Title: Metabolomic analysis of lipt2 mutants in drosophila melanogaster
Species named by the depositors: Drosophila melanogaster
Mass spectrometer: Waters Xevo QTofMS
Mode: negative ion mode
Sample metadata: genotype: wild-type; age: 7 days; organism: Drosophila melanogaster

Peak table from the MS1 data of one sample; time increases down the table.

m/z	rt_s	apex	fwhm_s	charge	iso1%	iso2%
469.987	39	1.5e1	6	-	-	-
469.040	39	8.5e0	6	-	-	-
134.948	39	8.1e0	4	-	-	-
131.081	40	3.7e1	6	-	-	-
396.978	40	2.5e1	6	-	-	-
387.979	40	2.1e1	6	-	-	-
480.954	40	1.5e1	6	-	-	-
241.091	40	1.1e1	6	-	-	-
272.086	40	1.0e1	6	-	-	-
464.099	40	1.0e1	3	-	-	-
60.019	40	8.1e0	10	-	-	-
320.021	40	7.1e0	5	-	-	-
334.036	40	3.7e1	3	-	-	-
366.130	40	3.6e1	4	-	-	-
222.049	40	3.1e1	4	-	-	-
238.025	40	2.4e1	4	-	-	-
529.980	40	1.0e1	5	-	-	-
181.107	41	2.6e1	4	-	-	-
187.012	42	3.7e1	4	-	-	-
152.082	42	3.4e1	4	-	-	-
137.033	42	1.1e1	4	-	-	-
451.063	42	4.1e0	4	-	-	-
297.067	42	2.7e1	5	-	-	-
639.277	43	5.1e0	4	-	-	-
74.026	44	3.6e1	6	-	-	-
155.869	44	4.1e0	4	-	-	-
288.980	45	6.1e0	4	-	-	-
109.043	45	7.1e0	4	-	-	-
254.090	46	3.3e1	6	-	-	-
220.120	46	1.8e1	4	-	-	-
285.108	47	3.6e1	4	-	-	-
334.128	47	3.6e1	5	-	-	-
79.958	47	1.0e1	3	-	-	-
87.009	47	3.4e1	4	-	-	-
218.034	47	1.9e1	4	-	-	-
72.023	48	1.7e1	6	-	-	-
182.075	48	7.7e0	6	-	-	-
521.168	49	2.7e1	4	-	-	-
73.029	50	1.1e1	6	-	-	-
439.099	50	4.1e0	7	-	-	-
380.084	51	1.4e1	6	-	-	-
584.201	52	3.2e1	2	-	-	-
78.960	52	3.9e1	6	-	-	-
703.187	52	3.6e1	4	-	-	-
565.189	52	2.3e1	4	-	-	-
320.079	52	1.9e1	4	-	-	-
323.085	53	2.8e1	4	-	-	-
723.177	53	4.9e0	7	-	-	-
226.996	54	3.2e1	6	-	-	-
196.060	54	6.1e0	6	-	-	-
474.073	54	1.7e1	5	-	-	-
218.034	55	3.7e1	4	-	-	-
215.113	55	3.2e1	5	-	-	-
72.945	55	3.0e1	6	-	-	-
134.896	55	2.8e1	5	-	-	-
225.065	55	8.1e0	5	-	-	-
70.947	56	2.5e1	8	-	-	-
100.936	56	9.1e0	6	-	-	-
60.019	56	6.0e0	3	-	-	-
103.042	56	4.1e0	4	-	-	-
130.945	56	9.1e0	8	-	-	-
725.227	56	9.1e0	6	-	-	-
190.002	56	3.0e0	4	-	-	-
256.957	56	2.0e0	10	-	-	-
118.932	57	1.2e1	5	-	-	-
92.932	57	6.1e0	8	-	-	-
182.956	57	3.0e0	5	-	-	-
142.020	58	1.2e1	8	-	-	-
128.961	59	1.2e1	6	-	-	-
157.997	59	1.8e1	15	-	-	-
134.943	59	7.5e0	7	-	-	-
110.072	61	2.3e1	6	-	-	-
299.007	61	5.1e0	6	-	-	-
118.969	61	3.2e0	4	-	-	-
256.957	61	2.0e0	10	-	-	-
116.978	63	1.1e1	4	-	-	-
701.198	64	1.8e1	8	-	-	-
111.023	65	1.4e1	4	-	-	-
154.062	65	9.8e0	6	-	-	-
74.942	65	5.1e0	10	-	-	-
134.944	66	1.0e1	5	-	-	-
110.903	66	1.6e1	8	-	-	-
215.114	66	6.1e0	6	-	-	-
108.903	67	2.3e1	14	-	-	-
202.096	68	8.1e0	6	-	-	-
116.929	68	3.7e1	21	-	-	-
158.993	68	2.6e1	13	-	-	-
128.962	68	1.4e1	7	-	-	-
118.931	68	1.3e1	11	-	-	-
132.945	69	2.0e1	6	-	-	-
202.989	70	2.4e1	11	-	-	-
70.949	70	2.2e1	11	-	-	-
215.032	70	1.4e1	5	-	-	-
181.073	70	1.2e1	8	-	-	-
110.898	70	9.1e0	6	-	-	-
134.950	70	8.1e0	8	-	-	-
100.934	70	6.1e0	3	-	-	-
202.021	70	5.1e0	5	-	-	-
223.979	70	5.1e0	7	-	-	-
72.946	71	3.0e1	14	-	-	-
134.895	71	1.5e1	19	-	-	-
102.959	71	7.1e0	4	-	-	-
124.007	72	1.7e1	7	-	-	-
314.984	72	8.1e0	8	-	-	-
124.011	73	1.4e1	8	-	-	-
228.067	73	8.3e0	8	-	-	-
197.809	74	4.4e0	5	-	-	-
227.075	74	3.0e0	6	-	-	-
234.972	75	1.2e1	6	-	-	-
92.930	75	7.9e0	15	-	-	-
94.928	75	4.4e0	5	-	-	-
132.948	76	1.9e1	24	-	-	-
128.957	77	1.3e1	11	-	-	-
376.104	77	1.3e1	13	-	-	-
120.930	77	7.1e0	5	-	-	-
162.938	77	4.1e0	6	-	-	-
128.962	79	1.7e1	6	-	-	-
234.978	79	8.8e0	4	-	-	-
94.922	80	5.1e0	5	-	-	-
100.940	80	4.8e0	8	-	-	-
119.033	82	2.0e1	11	-	-	-
225.054	82	3.0e0	3	-	-	-
136.895	83	5.1e0	6	-	-	-
135.032	84	5.1e0	7	-	-	-
112.986	84	1.3e1	6	-	-	-
144.979	85	7.1e0	3	-	-	-
118.931	87	1.2e1	6	-	-	-
110.905	87	1.0e1	6	-	-	-
228.062	87	3.5e1	6	-	-	-
102.961	87	4.1e0	4	-	-	-
134.939	89	1.2e1	8	-	-	-
243.078	89	1.4e1	5	-	-	-
60.021	90	6.0e0	6	-	-	-
116.973	91	1.0e1	6	-	-	-
135.027	91	6.1e0	4	-	-	-
201.030	91	3.8e0	5	-	-	-
78.958	92	2.4e1	3	-	-	-
213.944	92	7.1e0	10	-	-	-
89.023	92	6.1e0	7	-	-	-
132.946	93	2.0e1	36	-	-	-
181.068	93	1.4e1	6	-	-	-
118.970	93	4.1e0	6	-	-	-
142.021	94	1.1e1	10	-	-	-
134.893	94	8.1e0	8	-	-	-
148.040	94	2.0e0	8	-	-	-
144.917	95	5.1e0	4	-	-	-
102.956	96	1.1e1	6	-	-	-
120.930	96	8.1e0	5	-	-	-
118.931	96	1.6e1	13	-	-	-
131.084	96	3.0e0	7	-	-	-
160.933	97	6.1e0	6	-	-	-
74.940	97	4.1e0	7	-	-	-
220.126	97	2.0e0	6	-	-	-
202.988	98	2.1e1	10	1	24	-
242.969	98	9.9e0	10	-	-	-
179.058	98	6.3e0	8	-	-	-
143.978	98	4.1e0	6	-	-	-
128.963	98	1.8e1	20	-	-	-
119.036	98	1.6e1	16	-	-	-
182.074	101	4.1e0	6	-	-	-
89.019	101	4.1e0	7	-	-	-
190.870	101	3.0e0	11	-	-	-
104.952	101	3.0e0	6	-	-	-
132.949	102	2.0e1	7	-	-	-
110.900	102	1.2e1	20	-	-	-
181.072	103	2.3e1	11	-	-	-
134.943	103	9.5e0	15	-	-	-
134.893	103	1.6e1	6	-	-	-
142.022	103	8.1e0	3	-	-	-
215.034	103	4.1e0	6	-	-	-
181.068	104	2.0e1	9	-	-	-
172.831	104	7.1e0	9	-	-	-
202.984	105	2.3e1	8	-	-	-
117.927	105	6.1e0	15	-	-	-
143.973	105	5.1e0	5	-	-	-
136.895	105	4.1e0	6	-	-	-
128.959	106	1.6e1	8	-	-	-
160.937	106	1.1e1	11	-	-	-
120.929	106	6.1e0	5	-	-	-
70.945	107	1.7e1	4	-	-	-
219.046	108	5.1e0	6	-	-	-
112.896	108	4.1e0	4	-	-	-
116.973	108	1.3e1	8	-	-	-
119.039	108	1.3e1	8	-	-	-
231.985	109	5.1e0	9	-	-	-
101.026	109	4.0e0	4	-	-	-
243.066	110	1.6e1	6	-	-	-
100.931	110	9.1e0	4	-	-	-
254.007	110	7.1e0	6	-	-	-
142.025	110	7.1e0	8	-	-	-
216.043	110	4.1e0	4	-	-	-
240.972	111	1.3e1	8	-	-	-
279.039	111	1.2e1	3	-	-	-
144.971	111	6.7e0	10	-	-	-
114.053	111	6.3e0	4	-	-	-
174.834	111	5.1e0	5	-	-	-
192.952	112	6.1e0	8	-	-	-
60.016	112	4.1e0	11	-	-	-
135.889	113	5.1e0	8	-	-	-
119.036	114	1.3e1	6	-	-	-
